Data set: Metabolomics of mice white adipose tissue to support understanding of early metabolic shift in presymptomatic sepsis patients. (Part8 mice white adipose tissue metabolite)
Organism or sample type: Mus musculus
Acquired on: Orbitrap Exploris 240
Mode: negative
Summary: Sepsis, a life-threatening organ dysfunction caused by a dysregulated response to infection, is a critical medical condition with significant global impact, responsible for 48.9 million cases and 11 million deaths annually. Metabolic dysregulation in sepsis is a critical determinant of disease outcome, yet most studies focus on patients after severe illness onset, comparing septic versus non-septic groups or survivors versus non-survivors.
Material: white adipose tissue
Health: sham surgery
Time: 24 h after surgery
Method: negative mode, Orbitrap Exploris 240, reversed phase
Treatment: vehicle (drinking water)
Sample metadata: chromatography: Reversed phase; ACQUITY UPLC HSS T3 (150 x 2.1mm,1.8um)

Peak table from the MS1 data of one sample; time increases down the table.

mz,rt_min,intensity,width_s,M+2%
384.874,11.48,3.9e4,8,-
178.904,11.48,3.7e4,22,-
219.951,11.51,1.0e5,20,-
201.867,11.51,5.1e4,23,-
312.837,11.51,4.5e4,5,-
251.915,11.51,3.9e4,11,-
172.893,11.52,4.4e4,31,-
214.880,11.52,3.7e4,5,-
223.901,11.54,9.9e4,5,-
227.901,11.54,4.7e4,39,-
102.934,11.56,9.4e4,6,-
127.942,11.57,4.6e4,22,-
216.870,11.57,3.6e4,7,-
778.711,11.58,3.9e4,34,-
669.750,11.59,4.4e4,28,-
340.203,11.59,4.0e4,29,-
132.923,11.60,4.1e4,32,-
314.848,11.60,3.7e4,35,-
238.858,11.60,3.7e4,30,-
305.910,11.60,3.6e4,6,-
541.824,11.61,4.5e4,37,-
790.696,11.61,4.3e4,16,-
372.901,11.61,3.8e4,43,-
219.951,11.62,9.8e4,12,-
89.941,11.62,3.8e4,30,-
178.961,11.62,3.6e4,9,-
288.936,11.63,5.2e4,89,-
266.896,11.63,4.9e4,36,-
690.750,11.63,4.6e4,22,-
556.720,11.63,4.4e4,26,-
462.878,11.64,7.6e4,105,-
407.879,11.65,4.3e4,24,-
426.829,11.66,4.6e4,105,-
483.792,11.66,3.8e4,16,-
176.949,11.66,3.5e4,32,-
339.233,11.68,4.8e4,5,-
417.849,11.68,3.7e4,10,-
175.961,11.69,4.9e4,13,-
860.678,11.69,3.9e4,5,-
102.934,11.70,8.0e4,5,-
146.884,11.70,4.1e4,20,-
216.870,11.70,3.7e4,27,-
223.901,11.71,1.2e5,14,-
306.908,11.71,3.6e4,24,-
680.058,11.76,1.1e5,5,35
550.800,11.77,4.0e4,7,-
617.767,11.77,3.9e4,20,-
670.029,11.78,6.9e4,5,66
654.806,11.80,4.7e4,124,-
102.934,11.81,7.8e4,11,-
219.950,11.82,1.0e5,18,-
673.742,11.82,4.0e4,11,-
357.922,11.83,4.1e4,83,-
305.870,11.83,3.7e4,3,-
209.923,11.84,8.8e4,32,-
515.823,11.84,4.8e4,30,-
393.894,11.84,4.7e4,216,-
104.929,11.84,4.2e4,52,-
285.853,11.84,3.6e4,13,-
83.931,11.85,5.2e4,57,-
142.929,11.85,4.0e4,23,-
259.872,11.85,3.8e4,17,-
165.844,11.86,3.9e4,65,-
437.814,11.86,3.7e4,14,-
308.864,11.87,4.8e4,18,-
598.854,11.87,4.0e4,3,-
624.708,11.87,3.6e4,49,-
309.857,11.88,4.9e4,98,-
223.901,11.89,1.4e5,13,-
175.961,11.89,5.4e4,11,-
321.872,11.89,4.4e4,8,-
692.743,11.89,4.4e4,5,-
414.851,11.89,3.6e4,22,-
594.838,11.89,3.5e4,11,-
302.874,11.91,3.7e4,16,-
102.934,11.92,8.5e4,5,-
556.720,11.93,4.0e4,19,-
468.816,11.94,3.9e4,58,-
343.893,11.94,3.6e4,6,-
756.741,11.95,3.8e4,18,-
158.939,11.96,4.7e4,110,-
483.791,11.96,4.1e4,10,-
344.864,11.96,4.0e4,13,-
132.923,11.96,3.9e4,63,-
266.896,11.97,4.0e4,28,-
138.899,11.97,3.5e4,7,-
257.920,11.98,4.0e4,31,-
519.778,11.98,3.8e4,49,-
100.905,11.99,4.3e4,6,-
538.826,11.99,3.8e4,8,-
778.710,11.99,3.8e4,4,-
175.961,12.00,5.2e4,7,-
124.891,12.00,4.1e4,50,-
451.808,12.00,3.8e4,13,-
538.801,12.00,3.5e4,6,-
200.859,12.01,1.2e5,3,-
147.947,12.01,6.0e4,62,-
312.836,12.01,5.7e4,9,-
171.947,12.01,4.4e4,10,-
165.894,12.01,3.8e4,9,-
246.908,12.01,3.6e4,7,-
182.902,12.03,4.0e4,45,-
462.878,12.04,7.7e4,6,-
544.818,12.04,4.4e4,24,-
262.858,12.04,3.6e4,7,-
530.793,12.04,3.5e4,5,-
325.907,12.05,4.0e4,10,-
594.837,12.05,3.7e4,5,-
356.130,12.06,5.3e4,5,-
407.879,12.06,3.8e4,24,-
184.890,12.06,3.5e4,31,-
320.833,12.07,4.1e4,22,-
223.901,12.08,1.2e5,13,-
790.695,12.08,3.9e4,24,-
679.705,12.08,3.8e4,16,-
248.922,12.08,3.8e4,24,-
173.876,12.08,3.7e4,8,-
598.855,12.08,3.6e4,9,-
102.934,12.09,8.4e4,13,-
365.884,12.09,4.5e4,28,-
398.887,12.09,3.7e4,12,-
793.690,12.10,5.6e4,45,-
181.907,12.10,4.7e4,9,-
121.923,12.10,4.5e4,39,-
380.922,12.10,4.3e4,78,-
162.933,12.10,3.6e4,22,-
256.921,12.11,3.8e4,7,-
219.951,12.12,1.1e5,13,-
617.768,12.12,4.1e4,5,-
305.870,12.12,3.8e4,5,-
228.897,12.12,3.5e4,22,-
669.749,12.14,3.8e4,53,-
327.831,12.15,6.4e4,26,-
539.826,12.15,4.4e4,12,-
690.749,12.15,4.0e4,7,-
343.893,12.15,3.7e4,11,-
462.878,12.16,7.1e4,16,-
550.800,12.16,3.9e4,24,-
624.707,12.16,3.7e4,9,-
127.942,12.17,4.0e4,35,-
104.929,12.18,4.0e4,42,-
172.894,12.19,4.1e4,28,-
219.951,12.20,1.1e5,7,-
308.863,12.20,4.8e4,12,-
204.897,12.23,3.5e4,5,-
327.906,12.25,3.5e4,15,-
464.803,12.26,4.2e4,8,-
202.929,12.26,4.0e4,26,-
330.899,12.26,3.7e4,8,-
131.944,12.26,3.7e4,4,-
324.908,12.26,3.6e4,18,-
259.872,12.28,3.9e4,24,-
248.922,12.28,3.9e4,18,-
612.747,12.29,3.7e4,13,-
756.740,12.29,3.6e4,5,-
576.863,12.30,3.9e4,17,-
87.925,12.31,4.8e4,220,-
463.890,12.31,4.3e4,12,-
793.691,12.31,4.1e4,46,-
101.981,12.32,4.0e4,34,-
289.895,12.33,4.2e4,4,-
468.816,12.33,4.1e4,16,-
573.789,12.34,4.5e4,31,-
624.755,12.37,4.4e4,103,-
452.923,12.37,3.5e4,3,-
178.904,12.38,3.9e4,41,-
214.880,12.38,3.9e4,27,-
417.849,12.38,3.8e4,9,-
556.720,12.38,3.6e4,12,-
398.887,12.38,3.6e4,7,-
544.818,12.39,4.1e4,46,-
624.708,12.39,3.9e4,18,-
100.953,12.40,4.3e4,17,-
218.952,12.40,3.7e4,46,-
474.193,12.41,9.2e4,7,-
454.135,12.41,6.9e4,6,-
102.934,12.42,8.0e4,16,-
487.170,12.42,4.0e4,5,-
372.901,12.42,3.8e4,10,-
464.164,12.43,1.1e5,7,-
297.925,12.43,4.1e4,50,-
191.946,12.43,3.9e4,17,-
319.890,12.43,3.6e4,86,-
127.942,12.44,5.0e4,8,-
426.829,12.44,4.5e4,47,-
407.879,12.44,4.4e4,14,-
402.867,12.45,4.7e4,75,-
611.717,12.45,4.1e4,14,-
189.940,12.45,3.8e4,21,-
209.919,12.45,3.6e4,5,-
266.896,12.46,3.6e4,10,-
219.951,12.48,1.1e5,14,-
285.853,12.48,4.5e4,32,-
355.849,12.48,4.2e4,22,-
146.884,12.48,4.0e4,39,-
616.768,12.50,4.2e4,11,-
157.863,12.50,4.1e4,29,-
327.831,12.51,5.0e4,15,-
216.870,12.53,4.2e4,18,-
223.901,12.54,1.3e5,29,-
